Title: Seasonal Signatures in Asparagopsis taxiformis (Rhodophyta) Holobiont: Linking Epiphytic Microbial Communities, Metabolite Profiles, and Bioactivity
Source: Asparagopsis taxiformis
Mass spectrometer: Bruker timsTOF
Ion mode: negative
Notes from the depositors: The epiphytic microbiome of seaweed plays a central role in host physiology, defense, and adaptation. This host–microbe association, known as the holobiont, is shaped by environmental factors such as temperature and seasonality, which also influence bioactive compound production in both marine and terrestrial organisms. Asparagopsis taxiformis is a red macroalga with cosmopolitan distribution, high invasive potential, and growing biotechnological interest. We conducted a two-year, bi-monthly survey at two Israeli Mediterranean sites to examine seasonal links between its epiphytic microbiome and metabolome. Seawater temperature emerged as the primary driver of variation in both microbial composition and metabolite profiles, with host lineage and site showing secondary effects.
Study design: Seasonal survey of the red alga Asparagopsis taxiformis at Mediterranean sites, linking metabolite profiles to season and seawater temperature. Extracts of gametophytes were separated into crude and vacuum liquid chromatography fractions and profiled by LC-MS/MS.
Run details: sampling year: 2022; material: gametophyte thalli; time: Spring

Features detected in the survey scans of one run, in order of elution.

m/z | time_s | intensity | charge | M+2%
317.2124 | 421 | 7.5e3 | - | -
461.2180 | 423 | 5.8e4 | 1 | 6
344.8279 | 423 | 2.4e4 | - | -
419.1062 | 423 | 1.5e4 | - | -
342.9375 | 423 | 1.1e4 | - | -
225.1496 | 424 | 7.7e3 | - | -
555.2845 | 426 | 1.5e4 | 1 | -
543.2047 | 426 | 1.4e4 | 1 | -
470.7241 | 426 | 8.9e3 | - | -
445.2229 | 427 | 1.0e5 | 1 | -
505.2441 | 427 | 3.7e4 | 1 | -
794.8543 | 427 | 1.4e4 | 1 | 96
353.1999 | 427 | 9.3e3 | - | -
442.7960 | 429 | 1.7e4 | 1 | 103
373.2018 | 429 | 1.3e4 | 1 | -
714.9282 | 431 | 4.2e4 | 1 | 4
601.2097 | 431 | 3.0e4 | 1 | 9
325.1844 | 431 | 2.2e4 | 1 | -
618.4896 | 431 | 1.4e4 | - | -
616.4916 | 431 | 1.1e4 | - | -
620.4877 | 431 | 1.1e4 | - | -
600.2127 | 431 | 8.0e3 | - | -
487.2335 | 434 | 2.6e4 | 1 | 9
469.2230 | 434 | 2.2e4 | 1 | -
361.0669 | 434 | 1.9e4 | 1 | -
293.1786 | 434 | 1.5e4 | - | -
221.1546 | 434 | 1.1e4 | - | -
343.1916 | 436 | 3.2e4 | 1 | -
421.2263 | 436 | 3.2e4 | 1 | -
295.2280 | 436 | 1.5e4 | 1 | -
289.0445 | 439 | 3.1e4 | 1 | 102
195.1754 | 442 | 7.8e3 | - | -
443.2071 | 443 | 1.1e4 | 1 | -
576.7148 | 444 | 9.2e3 | 1 | 68
225.1858 | 444 | 7.8e3 | 1 | -
180.0789 | 445 | 1.0e4 | - | -
337.0306 | 445 | 9.9e3 | - | -
339.1997 | 446 | 2.3e4 | 1 | -
544.7290 | 446 | 2.0e4 | - | -
546.7263 | 446 | 2.0e4 | 1 | 37
542.7310 | 446 | 8.2e3 | - | -
604.6463 | 448 | 4.5e4 | 1 | 100
608.6425 | 448 | 2.3e4 | 1 | 21
602.6481 | 448 | 2.3e4 | 1 | -
469.1217 | 449 | 1.4e4 | 1 | -
447.1399 | 449 | 1.2e4 | 1 | -
642.6207 | 449 | 1.1e4 | 1 | 59
686.5697 | 449 | 9.8e3 | - | -
640.6227 | 449 | 9.6e3 | - | -
684.5719 | 449 | 8.1e3 | - | -
688.5681 | 449 | 7.9e3 | - | -
732.5577 | 449 | 7.3e3 | - | -
734.5564 | 449 | 7.2e3 | - | -
213.1860 | 451 | 3.3e4 | 1 | -
337.2048 | 451 | 9.3e3 | - | -
757.0501 | 452 | 1.2e4 | 1 | 57
548.9759 | 453 | 1.2e4 | 1 | 50
716.9436 | 455 | 3.4e4 | 1 | -
297.2437 | 456 | 2.1e4 | 1 | -
657.2719 | 458 | 7.4e3 | - | -
445.2229 | 459 | 3.7e5 | 1 | 5
481.1997 | 459 | 9.0e4 | 1 | 33
505.2440 | 459 | 6.3e4 | 1 | 7
525.1491 | 459 | 3.8e4 | 1 | 105
216.8329 | 459 | 3.6e4 | - | -
357.2071 | 459 | 2.7e4 | 1 | -
573.1356 | 459 | 2.3e4 | 1 | -
491.2285 | 459 | 2.3e4 | 1 | -
214.8350 | 459 | 1.8e4 | - | -
427.2125 | 459 | 1.8e4 | 1 | -
315.1967 | 459 | 1.7e4 | - | -
218.8309 | 459 | 1.7e4 | - | -
373.2019 | 459 | 1.5e4 | 1 | -
429.2279 | 459 | 1.3e4 | 1 | -
467.2050 | 459 | 1.0e4 | 1 | -
563.1592 | 459 | 7.2e3 | - | -
251.2018 | 461 | 4.6e4 | 1 | -
473.2822 | 461 | 1.7e4 | - | -
323.1865 | 461 | 1.5e4 | - | -
129.0556 | 461 | 9.3e3 | - | -
189.0768 | 463 | 1.8e4 | - | -
299.2017 | 466 | 1.7e5 | 1 | 3
659.2880 | 466 | 8.8e3 | 1 | -
418.9685 | 467 | 9.8e3 | - | -
289.0094 | 468 | 7.5e3 | - | -
447.1376 | 470 | 1.2e4 | 1 | -
782.9310 | 470 | 9.2e3 | 1 | 44
746.9540 | 470 | 8.2e3 | 1 | -
239.2019 | 471 | 1.5e4 | 1 | -
307.1923 | 471 | 1.2e4 | 1 | -
233.1550 | 473 | 7.5e4 | 1 | -
255.2332 | 474 | 6.3e4 | 1 | -
339.2181 | 474 | 1.7e4 | 1 | -
249.1862 | 474 | 8.7e3 | - | -
590.6670 | 476 | 8.5e3 | - | -
738.5654 | 477 | 1.1e4 | 1 | 73
736.5676 | 477 | 8.9e3 | - | -
592.6657 | 477 | 8.5e3 | - | -
227.2018 | 478 | 3.0e6 | 1 | 1
301.2175 | 478 | 3.9e4 | 1 | -
512.7563 | 478 | 1.2e4 | - | -
309.2052 | 478 | 7.6e3 | - | -
510.7580 | 478 | 7.3e3 | - | -
557.4969 | 478 | 7.2e3 | 1 | -
638.5131 | 481 | 2.9e4 | - | -
640.5106 | 481 | 2.2e4 | - | -
636.5151 | 481 | 2.1e4 | - | -
634.5171 | 481 | 9.6e3 | - | -
337.2024 | 481 | 9.4e3 | - | -
642.5096 | 481 | 9.1e3 | - | -
277.2175 | 483 | 3.3e4 | 1 | -
840.8245 | 483 | 2.4e4 | 1 | -
429.2283 | 484 | 1.0e4 | 1 | -
250.1448 | 486 | 1.5e4 | - | -
393.2643 | 486 | 1.5e4 | 1 | -
740.9433 | 487 | 1.2e4 | 1 | -
776.9201 | 487 | 1.2e4 | 1 | 32
491.3225 | 487 | 7.4e3 | - | -
347.0514 | 488 | 1.1e4 | - | -
283.2643 | 491 | 1.3e4 | - | -
253.2173 | 494 | 1.7e6 | 1 | 2
286.7400 | 494 | 1.1e4 | - | -
722.5699 | 495 | 3.1e4 | 1 | 70
720.5721 | 495 | 2.4e4 | 1 | -
160.8430 | 495 | 1.6e4 | - | -
660.6543 | 495 | 1.5e4 | - | -
658.6565 | 495 | 1.5e4 | - | -
238.7537 | 495 | 1.3e4 | - | -
240.7516 | 495 | 1.0e4 | - | -
718.5743 | 495 | 9.6e3 | - | -
158.8451 | 495 | 9.4e3 | - | -
726.5662 | 495 | 9.2e3 | - | -
162.8410 | 495 | 8.3e3 | - | -
656.6584 | 495 | 7.8e3 | - | -
205.1597 | 497 | 2.1e5 | 1 | -
281.2486 | 497 | 1.6e4 | 1 | -
427.2124 | 502 | 1.7e5 | 1 | 6
487.2335 | 502 | 1.5e5 | 1 | 6
523.2103 | 502 | 5.3e4 | 1 | 34
533.2388 | 502 | 3.1e4 | 1 | -
291.1966 | 502 | 2.3e4 | - | -
547.2544 | 502 | 1.1e4 | - | -
569.1586 | 502 | 1.1e4 | - | -
567.1601 | 502 | 1.0e4 | - | -
601.3127 | 504 | 1.5e4 | 1 | -
615.1457 | 504 | 9.2e3 | - | -
303.2330 | 506 | 3.0e5 | 1 | 2
405.2679 | 506 | 1.7e5 | 1 | -
379.2754 | 506 | 7.8e4 | 1 | -
176.1442 | 506 | 8.9e3 | - | -
609.0128 | 506 | 8.9e3 | - | -
425.2808 | 506 | 8.0e3 | - | -
241.2173 | 509 | 5.2e5 | 1 | 2
279.2331 | 512 | 3.3e5 | 1 | -
301.2174 | 512 | 1.0e5 | 1 | -
353.3062 | 512 | 3.3e4 | 1 | -
802.4783 | 512 | 1.2e4 | - | -
800.4803 | 512 | 1.0e4 | - | -
230.8488 | 513 | 9.5e3 | - | -
369.2650 | 513 | 7.2e3 | - | -
433.3324 | 515 | 8.1e3 | - | -
513.3584 | 516 | 1.3e4 | 1 | -
638.8244 | 518 | 1.0e4 | 1 | 66
636.8257 | 518 | 7.1e3 | - | -
461.2180 | 519 | 2.1e4 | 1 | -
403.2524 | 519 | 1.3e4 | 1 | -
334.9112 | 521 | 8.7e3 | - | -
439.3064 | 522 | 1.3e4 | 1 | -
267.2332 | 523 | 7.5e4 | 1 | -
332.8960 | 523 | 1.9e4 | - | -
414.8197 | 523 | 1.6e4 | - | -
412.8219 | 523 | 1.6e4 | - | -
286.7400 | 523 | 1.0e4 | - | -
330.8980 | 523 | 1.0e4 | - | -
334.8938 | 523 | 9.1e3 | - | -
351.2907 | 525 | 1.9e4 | 1 | -
352.3220 | 525 | 1.6e4 | - | -
412.3431 | 525 | 1.5e4 | - | -
471.2386 | 525 | 1.4e4 | - | -
481.3326 | 527 | 2.4e4 | 1 | -
305.2489 | 530 | 7.8e4 | 1 | -
428.3380 | 530 | 7.2e3 | - | -
554.8040 | 532 | 3.2e4 | 1 | 67
552.8059 | 532 | 2.2e4 | - | -
403.3584 | 534 | 8.2e3 | - | -
457.3324 | 534 | 7.8e3 | - | -
255.3720 | 536 | 4.8e4 | - | -
255.5707 | 536 | 2.0e4 | - | -
255.6306 | 536 | 1.3e4 | - | -
255.8232 | 536 | 1.1e4 | - | -
255.2333 | 537 | 1.8e7 | 1 | 2
126.9050 | 537 | 7.9e5 | - | -
585.5284 | 537 | 1.2e5 | 1 | 13
255.7122 | 537 | 5.7e4 | 1 | -
533.4549 | 537 | 4.1e4 | 1 | -
255.4698 | 537 | 4.0e4 | - | -
511.4731 | 537 | 3.9e4 | 1 | -
255.6886 | 537 | 3.3e4 | - | -
255.7021 | 537 | 3.2e4 | 3 | -
561.4379 | 537 | 2.1e4 | 1 | 15
172.9107 | 537 | 2.0e4 | - | -
255.5511 | 537 | 1.9e4 | - | -
337.2364 | 537 | 1.9e4 | 1 | -
663.5052 | 537 | 1.8e4 | 1 | 19
255.5303 | 537 | 1.7e4 | - | -
236.9165 | 537 | 1.6e4 | - | -
729.6252 | 537 | 1.5e4 | 1 | 25
255.6735 | 537 | 1.5e4 | - | -
255.6391 | 537 | 1.5e4 | 1 | -
295.2259 | 537 | 1.5e4 | 1 | -
728.9444 | 537 | 1.4e4 | 1 | -
323.2207 | 537 | 1.4e4 | 1 | -
255.7940 | 537 | 1.3e4 | - | -
255.9357 | 537 | 1.2e4 | - | -
255.7403 | 537 | 1.1e4 | 3 | -
313.1921 | 537 | 1.1e4 | 1 | 34
255.7534 | 537 | 1.1e4 | - | -
335.1588 | 537 | 1.0e4 | - | -
255.7639 | 537 | 1.0e4 | - | -
255.9431 | 537 | 1.0e4 | - | -
337.1578 | 537 | 1.0e4 | - | -
255.9145 | 537 | 9.9e3 | - | -
255.9559 | 537 | 9.6e3 | - | -
256.0164 | 537 | 9.6e3 | - | -
896.5424 | 537 | 9.3e3 | 1 | -
255.8951 | 537 | 9.1e3 | - | -
764.9207 | 537 | 8.9e3 | - | -
256.1387 | 537 | 8.8e3 | - | -
355.1583 | 537 | 8.7e3 | - | -
256.1687 | 537 | 8.6e3 | - | -
293.2491 | 537 | 8.1e3 | - | -
256.0983 | 537 | 8.1e3 | - | -
413.0157 | 539 | 1.3e4 | - | -
255.5900 | 539 | 8.6e3 | - | -
411.0179 | 539 | 7.8e3 | - | -
255.5624 | 539 | 7.4e3 | - | -
303.2334 | 547 | 6.0e4 | 1 | -
331.2649 | 547 | 1.3e4 | - | -
281.2491 | 548 | 3.6e6 | 1 | 2
611.5440 | 548 | 3.7e4 | 1 | 15
331.0569 | 548 | 1.3e4 | - | -
339.2076 | 548 | 7.4e3 | - | -
655.4220 | 550 | 9.5e4 | 1 | 11
691.3986 | 550 | 2.8e4 | 1 | 39
295.2648 | 552 | 1.2e4 | 1 | -
555.3692 | 554 | 2.5e4 | 1 | -
695.3126 | 556 | 2.6e4 | 1 | -
681.2969 | 556 | 1.0e4 | - | -
467.2868 | 558 | 3.6e4 | 1 | 14
307.2648 | 562 | 1.6e5 | 1 | -
269.2490 | 565 | 1.0e6 | 1 | 2
599.5443 | 565 | 1.8e4 | 1 | -
451.3217 | 565 | 1.4e4 | - | -
407.2656 | 567 | 1.2e5 | 1 | 11
443.2423 | 567 | 6.7e4 | 1 | 50
138.9402 | 567 | 4.0e4 | - | -
140.9381 | 567 | 3.4e4 | - | -
453.2711 | 569 | 2.5e4 | 1 | -
658.2778 | 569 | 1.4e4 | 1 | -
672.2935 | 569 | 1.1e4 | - | -
491.3743 | 569 | 9.0e3 | 1 | -
479.3745 | 571 | 7.1e4 | 1 | 5
465.3590 | 571 | 1.4e4 | - | -
623.1906 | 571 | 7.8e3 | - | -
242.1765 | 573 | 1.8e4 | 1 | -
587.2142 | 573 | 7.9e3 | 1 | 52
296.2679 | 575 | 3.4e4 | - | -
768.9428 | 575 | 1.1e4 | - | -
441.0467 | 575 | 7.7e3 | - | -
219.1392 | 577 | 1.0e5 | 1 | -
281.1396 | 577 | 2.2e4 | 1 | -
295.1552 | 577 | 2.0e4 | 1 | -
765.4822 | 579 | 2.0e4 | 1 | -
157.1236 | 579 | 1.1e4 | - | -
295.2645 | 580 | 1.6e5 | - | -
567.3902 | 580 | 1.3e4 | 1 | -
223.0285 | 584 | 8.3e3 | - | -
686.3087 | 586 | 1.8e5 | 1 | 6
700.3245 | 586 | 1.2e5 | 1 | 6
312.2912 | 586 | 2.1e4 | 1 | -
516.2884 | 586 | 1.8e4 | 1 | -
476.2760 | 586 | 7.8e3 | 1 | -
496.2825 | 586 | 7.6e3 | 1 | -
640.3035 | 588 | 1.4e4 | 1 | -
676.2783 | 588 | 9.7e3 | 1 | 32
658.2777 | 590 | 2.7e4 | 1 | -
672.2931 | 590 | 1.8e4 | 1 | -
667.4217 | 592 | 9.5e3 | - | -
283.2644 | 594 | 7.0e6 | 1 | 2
613.5598 | 594 | 1.3e5 | 1 | 12
417.3222 | 594 | 7.5e4 | 1 | -
757.6563 | 594 | 2.5e4 | 1 | 22
403.3070 | 594 | 2.0e4 | 1 | -
589.4686 | 594 | 8.6e3 | 1 | -
283.5126 | 594 | 7.4e3 | - | -
441.2630 | 595 | 8.0e3 | 1 | -
925.8435 | 595 | 8.0e3 | 1 | 33
441.0107 | 597 | 1.3e4 | - | -
309.2803 | 601 | 3.8e5 | 1 | 3
639.5752 | 601 | 8.2e3 | - | -
445.3687 | 603 | 1.2e4 | 1 | -
367.3583 | 607 | 2.5e4 | 1 | -
529.2853 | 609 | 3.6e4 | 1 | 24
553.3302 | 609 | 3.3e4 | 1 | -
551.3320 | 609 | 2.9e4 | 1 | -
527.2872 | 609 | 2.6e4 | 1 | -
537.3162 | 609 | 2.6e4 | 1 | 104
507.4056 | 609 | 2.2e4 | - | -
493.3090 | 609 | 1.7e4 | 1 | -
491.3108 | 609 | 1.4e4 | 1 | -
585.1987 | 609 | 8.0e3 | - | -
521.3919 | 610 | 4.5e4 | - | -
112.9857 | 612 | 2.3e4 | - | -
451.2931 | 612 | 1.4e4 | 1 | -
607.2625 | 612 | 1.3e4 | 1 | 25
605.2648 | 612 | 9.9e3 | 1 | -
631.3073 | 612 | 7.4e3 | 1 | -
375.2938 | 614 | 9.7e4 | 1 | -
405.2862 | 614 | 9.1e3 | 1 | -
335.2958 | 614 | 7.8e3 | - | -
311.2959 | 616 | 2.4e5 | - | -
519.3909 | 618 | 3.4e5 | 1 | -
663.4878 | 618 | 7.2e3 | - | -
687.3118 | 620 | 2.9e4 | - | -
413.0155 | 620 | 9.1e3 | - | -
697.4072 | 620 | 8.4e3 | 1 | -
700.3242 | 622 | 6.2e4 | - | -
569.2202 | 622 | 9.6e3 | - | -
549.1538 | 624 | 6.0e4 | 1 | 67
513.1773 | 624 | 4.5e4 | 1 | 47
124.9244 | 624 | 4.5e4 | - | -
126.9222 | 624 | 4.3e4 | - | -
559.1828 | 624 | 4.2e4 | 1 | 51
573.1995 | 624 | 3.3e4 | 1 | 49
547.1560 | 624 | 2.7e4 | 1 | -
557.1849 | 624 | 2.4e4 | 1 | -
511.1793 | 624 | 2.3e4 | 1 | -
140.9380 | 624 | 1.6e4 | - | -
138.9401 | 624 | 1.6e4 | - | -
553.1501 | 624 | 8.3e3 | - | -
297.2803 | 626 | 1.9e5 | 1 | -
323.2957 | 626 | 2.4e4 | 1 | -
533.3039 | 626 | 1.5e4 | 1 | 9
531.3050 | 626 | 1.4e4 | 1 | -
655.4223 | 626 | 9.4e3 | 1 | -
443.3529 | 626 | 8.6e3 | - | -
915.5979 | 627 | 1.6e4 | 1 | 24
627.5753 | 627 | 7.9e3 | - | -
389.3093 | 629 | 2.5e5 | 1 | 7
329.2884 | 631 | 1.3e5 | 1 | 7
512.3618 | 631 | 3.0e4 | 1 | 9
668.3180 | 631 | 7.8e3 | 1 | -
837.5734 | 633 | 7.8e3 | 1 | -
718.3150 | 635 | 1.5e6 | 1 | 6
423.0276 | 635 | 6.6e4 | 1 | -
417.3394 | 635 | 2.2e4 | 1 | -
477.3587 | 635 | 1.6e4 | 1 | -
463.3438 | 635 | 9.0e3 | - | -
605.1951 | 635 | 8.7e3 | 1 | -
607.1953 | 637 | 1.9e4 | 1 | 71
571.2185 | 637 | 1.6e4 | 1 | 51
721.5003 | 639 | 1.0e4 | 1 | 100
695.4279 | 641 | 4.7e4 | 1 | 13
536.4083 | 641 | 1.1e4 | - | -
701.5942 | 642 | 6.4e5 | 1 | 19
687.5786 | 642 | 5.3e5 | 1 | 20
715.6096 | 642 | 1.3e4 | 1 | -
729.6258 | 642 | 8.4e3 | 1 | 28
785.6699 | 644 | 3.2e4 | 1 | 28
1175.7763 | 644 | 2.8e4 | 1 | 37
522.3926 | 644 | 1.1e4 | - | -
547.4223 | 644 | 9.9e3 | - | -
162.9828 | 644 | 9.2e3 | - | -
473.3854 | 646 | 4.0e5 | 1 | 11
533.4066 | 646 | 3.0e5 | 1 | 13
617.4825 | 646 | 1.2e5 | 1 | 21
644.5760 | 646 | 7.7e3 | - | -
595.3758 | 646 | 7.5e3 | 1 | -
305.1978 | 648 | 7.6e4 | 1 | 9
449.2946 | 648 | 6.4e4 | 1 | -
623.4533 | 648 | 1.1e4 | - | -
713.4373 | 648 | 8.8e3 | 1 | -
336.3274 | 650 | 7.2e4 | 1 | -
396.3485 | 650 | 1.8e4 | - | -
239.0780 | 652 | 4.3e4 | - | -
681.4123 | 652 | 7.4e3 | - | -
312.2914 | 654 | 3.3e5 | 1 | 2
641.5734 | 654 | 1.3e5 | 1 | 19
787.5577 | 654 | 3.5e4 | 1 | 16
654.3027 | 654 | 2.9e4 | 1 | -
773.5419 | 654 | 2.2e4 | 1 | 13
484.3061 | 654 | 1.8e4 | 1 | -
598.2754 | 654 | 1.7e4 | 1 | -
763.5133 | 654 | 1.6e4 | 1 | 42
731.4512 | 654 | 1.1e4 | 1 | -
721.3238 | 654 | 1.1e4 | - | -
705.5913 | 654 | 1.1e4 | 1 | 26
717.4373 | 654 | 7.9e3 | 1 | -
704.2993 | 656 | 7.1e5 | 1 | 5
677.5499 | 656 | 3.2e5 | 1 | 49
